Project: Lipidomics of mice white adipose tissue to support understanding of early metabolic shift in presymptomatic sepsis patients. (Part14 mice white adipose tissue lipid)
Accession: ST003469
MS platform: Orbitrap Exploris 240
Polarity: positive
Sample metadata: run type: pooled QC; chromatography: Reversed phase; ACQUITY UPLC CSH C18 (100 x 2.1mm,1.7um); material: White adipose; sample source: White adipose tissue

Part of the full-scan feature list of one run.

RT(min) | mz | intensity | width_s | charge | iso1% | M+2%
10.38 | 744.260 | 3.1e6 | 12 | - | - | -
10.38 | 985.311 | 1.7e6 | 7 | - | - | -
10.39 | 860.236 | 2.4e6 | 10 | 1 | 62 | -
10.39 | 745.262 | 2.4e6 | 8 | - | - | -
10.39 | 892.213 | 1.1e6 | 8 | - | - | -
10.40 | 746.260 | 1.9e6 | 7 | - | - | -
10.40 | 1054.279 | 1.4e6 | 3 | - | - | -
10.41 | 430.089 | 2.4e6 | 10 | - | - | -
10.41 | 801.162 | 1.8e6 | 5 | - | - | -
10.41 | 930.248 | 1.2e6 | 8 | - | - | -
10.42 | 225.043 | 3.7e6 | 12 | - | - | -
10.42 | 718.575 | 3.5e6 | 10 | - | - | -
10.42 | 341.018 | 3.1e6 | 8 | - | - | -
10.42 | 774.208 | 2.2e6 | 5 | - | - | -
10.43 | 371.101 | 6.8e6 | 8 | 1 | 31 | -
10.43 | 1001.397 | 5.1e6 | 8 | - | - | -
10.43 | 281.051 | 2.4e6 | 11 | - | - | -
10.44 | 1023.216 | 4.3e6 | 13 | - | - | -
10.44 | 203.081 | 4.3e6 | 9 | - | - | -
10.44 | 1060.348 | 3.9e6 | 14 | - | - | -
10.44 | 266.999 | 2.7e6 | 7 | - | - | -
10.44 | 227.450 | 2.4e6 | 11 | - | - | -
10.44 | 269.978 | 1.9e6 | 11 | - | - | -
10.44 | 1051.299 | 1.8e6 | 13 | - | - | -
10.45 | 203.086 | 7.4e6 | 14 | - | - | -
10.45 | 268.978 | 6.8e6 | 12 | - | - | -
10.45 | 967.250 | 4.7e6 | 6 | 1 | 61 | -
10.45 | 250.076 | 2.8e6 | 12 | - | - | -
10.45 | 250.325 | 1.9e6 | 12 | - | - | -
10.45 | 249.818 | 1.8e6 | 3 | - | - | -
10.45 | 227.452 | 1.8e6 | 8 | - | - | -
10.45 | 250.575 | 1.7e6 | 9 | - | - | -
10.45 | 283.030 | 1.6e6 | 14 | - | - | -
10.46 | 1039.316 | 6.6e6 | 14 | - | - | -
10.46 | 1000.112 | 5.5e6 | 12 | - | - | -
10.46 | 1025.301 | 5.4e6 | 13 | - | - | -
10.46 | 774.601 | 4.7e6 | 12 | 1 | 52 | -
10.46 | 445.120 | 4.1e6 | 7 | - | - | -
10.46 | 223.064 | 2.7e6 | 11 | - | - | -
10.46 | 357.067 | 2.7e6 | 12 | - | - | -
